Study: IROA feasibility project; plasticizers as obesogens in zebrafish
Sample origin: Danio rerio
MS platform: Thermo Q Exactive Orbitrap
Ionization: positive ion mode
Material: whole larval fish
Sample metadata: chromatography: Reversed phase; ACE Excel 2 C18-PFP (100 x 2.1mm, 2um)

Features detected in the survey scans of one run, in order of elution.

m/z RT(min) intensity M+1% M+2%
90.550 9.78 8.0e4 - -
83.037 9.78 5.2e4 - -
73.532 9.79 7.6e4 - -
83.536 9.81 7.9e4 - -
83.037 9.81 5.0e4 - -
83.517 9.82 8.3e4 - -
197.117 9.82 5.5e4 - -
129.091 9.82 9.5e4 - -
90.507 9.82 7.2e4 - -
157.122 9.82 9.4e4 9 -
295.150 9.83 1.5e5 15 -
215.127 9.83 6.1e4 - -
73.532 9.84 8.1e4 - -
83.517 9.85 8.0e4 - -
173.117 9.85 7.9e4 - -
82.022 9.85 2.2e5 - -
90.503 9.85 8.5e4 - -
90.507 9.85 6.3e4 - -
89.507 9.86 1.7e5 - -
185.116 9.86 2.2e5 13 -
203.127 9.86 2.1e5 11 -
91.524 9.86 1.1e5 - -
139.111 9.86 8.4e4 - -
330.170 9.86 3.9e4 - -
162.067 9.87 1.7e5 20 -
83.517 9.87 7.8e4 - -
90.550 9.87 7.8e4 - -
150.559 9.87 4.8e4 - -
104.532 9.87 4.5e4 - -
90.507 9.88 5.9e4 - -
83.037 9.88 4.9e4 - -
341.157 9.89 4.0e4 - -
171.138 9.89 8.7e4 - -
153.127 9.89 7.3e4 - -
102.006 9.89 8.9e4 - -
73.532 9.89 7.5e4 - -
327.216 9.89 6.5e4 20 -
99.014 9.90 6.2e4 - -
381.188 9.90 7.8e4 21 -
131.533 9.91 5.2e4 - -
123.116 9.91 4.8e4 - -
193.973 9.92 5.1e4 - -
447.293 9.92 4.2e4 28 -
442.336 9.93 9.4e4 28 -
325.161 9.93 5.3e4 - -
141.127 9.93 4.2e4 - -
82.022 9.93 2.2e5 - -
103.031 9.93 1.2e5 - -
90.506 9.93 7.7e4 - -
425.311 9.94 4.2e4 25 -
102.007 9.94 9.2e4 - -
325.124 9.94 4.9e4 - -
255.121 9.94 4.3e4 - -
83.037 9.95 5.0e4 - -
143.064 9.95 3.8e4 - -
263.160 9.96 1.4e5 15 -
223.169 9.96 2.4e5 15 -
102.060 9.96 1.0e5 - -
90.548 9.96 9.0e4 - -
99.014 9.96 6.3e4 - -
191.104 9.96 2.1e5 12 -
205.158 9.96 7.6e4 20 -
293.076 9.97 1.6e5 16 -
385.183 9.97 3.8e4 - -
222.146 9.97 7.2e4 - -
349.140 9.97 5.6e4 - -
220.133 9.98 3.8e4 - -
70.514 9.98 4.9e4 - -
295.150 9.99 6.5e4 - -
90.507 9.99 6.2e4 - -
152.016 9.99 7.2e4 - -
200.164 10.00 1.0e5 - -
100.529 10.00 4.5e4 - -
160.530 10.00 4.2e4 - -
159.530 10.00 1.1e5 - -
165.550 10.00 5.1e4 - -
152.561 10.00 1.7e5 30 -
361.106 10.00 1.6e5 19 -
132.512 10.00 1.4e5 - -
366.084 10.00 6.9e4 - -
152.036 10.00 6.1e4 - -
445.089 10.00 5.3e4 - -
313.176 10.00 4.5e4 - -
248.052 10.01 2.4e5 - -
150.523 10.01 2.1e5 - -
305.044 10.01 2.0e5 - -
139.018 10.01 1.8e5 - -
141.518 10.01 1.8e5 - -
201.054 10.01 1.7e5 22 -
151.112 10.01 1.7e5 - -
601.208 10.01 1.5e5 36 -
357.574 10.01 1.5e5 33 -
320.088 10.01 1.3e5 11 -
585.238 10.01 1.3e5 33 -
413.639 10.01 1.3e5 41 -
221.092 10.01 1.3e5 12 -
401.101 10.01 1.2e5 13 -
346.069 10.01 1.1e5 - -
194.052 10.01 9.8e4 - -
501.156 10.01 9.7e4 14 -
273.075 10.01 9.6e4 - -
175.536 10.01 9.5e4 - -
327.192 10.01 8.8e4 - -
155.022 10.01 7.6e4 - -
143.555 10.01 7.6e4 - -
343.126 10.01 5.7e4 - -
164.047 10.01 5.6e4 - -
563.261 10.01 5.5e4 - -
377.078 10.01 4.6e4 - -
261.054 10.01 4.6e4 - -
137.059 10.01 4.4e4 - -
140.528 10.01 4.0e4 - -
107.048 10.01 2.6e5 8 -
172.057 10.01 2.1e5 17 -
131.031 10.01 1.9e5 - -
326.096 10.01 1.5e5 - -
91.054 10.01 1.3e5 - -
208.059 10.01 1.3e5 - -
118.065 10.01 1.2e5 - -
882.337 10.01 1.1e5 - -
385.606 10.01 1.1e5 31 -
164.069 10.01 1.0e5 - -
108.536 10.01 8.9e4 - -
120.056 10.01 7.7e4 - -
883.330 10.01 6.8e4 - -
629.204 10.01 6.8e4 23 -
181.825 10.01 6.2e4 - -
441.671 10.01 5.8e4 76 -
131.523 10.01 4.4e4 - -
98.097 10.01 4.2e4 - -
277.027 10.01 3.9e4 - -
111.541 10.02 2.9e5 - -
160.550 10.02 2.1e5 - -
77.038 10.02 1.2e5 - -
121.065 10.02 1.1e5 - -
402.132 10.02 9.2e4 19 -
140.538 10.02 6.4e4 - -
379.117 10.02 6.0e4 - -
582.234 10.02 5.4e4 112 -
323.055 10.02 4.9e4 - -
84.057 10.02 4.6e4 - -
221.568 10.02 4.4e4 - -
168.536 10.02 3.8e4 - -
113.036 10.02 9.6e4 - -
164.028 10.02 8.5e4 - -
186.148 10.02 5.5e4 - -
103.054 10.02 4.5e4 - -
143.031 10.02 6.0e4 - -
205.097 10.03 5.2e4 - -
97.065 10.03 3.9e4 - -
133.101 10.03 6.3e4 - -
157.122 10.03 3.9e4 - -
252.156 10.03 1.2e5 - -
99.014 10.03 6.3e4 - -
209.115 10.04 8.4e4 - -
83.517 10.04 6.3e4 - -
230.175 10.04 2.2e5 13 -
89.507 10.04 1.7e5 - -
212.164 10.04 1.2e5 - -
119.013 10.04 4.5e4 - -
169.122 10.05 1.7e5 - -
265.081 10.05 1.2e5 14 -
203.081 10.05 3.8e4 - -
155.106 10.05 1.5e5 13 -
187.133 10.05 7.5e4 - -
102.062 10.05 6.6e4 - -
130.522 10.05 5.3e4 - -
116.071 10.05 5.3e4 - -
162.076 10.06 1.8e5 - -
90.506 10.06 5.8e4 - -
90.548 10.06 8.1e4 - -
349.257 10.07 4.7e4 - -
94.521 10.07 4.2e4 - -
195.160 10.07 3.9e4 - -
263.161 10.08 1.4e5 22 -
216.195 10.08 9.9e4 15 -
238.178 10.08 7.4e4 - -
353.222 10.08 6.1e4 34 -
223.169 10.08 1.6e5 16 -
83.517 10.08 7.8e4 - -
158.190 10.08 4.8e4 - -
318.189 10.08 4.4e4 - -
198.710 10.08 3.8e4 - -
82.022 10.08 2.2e5 - -
237.109 10.08 8.5e4 - -
99.014 10.08 6.8e4 - -
307.091 10.09 7.2e4 - -
95.044 10.09 1.1e5 - -
89.507 10.10 1.7e5 - -
385.183 10.10 5.2e4 22 -
123.040 10.10 4.8e4 - -
339.120 10.11 4.3e4 - -
82.022 10.11 1.9e5 - -
126.989 10.11 4.9e4 - -
377.185 10.12 1.8e5 29 -
73.532 10.13 7.4e4 - -
70.514 10.13 4.1e4 - -
102.062 10.13 8.1e4 - -
90.550 10.13 7.5e4 - -
295.150 10.13 7.0e4 16 -
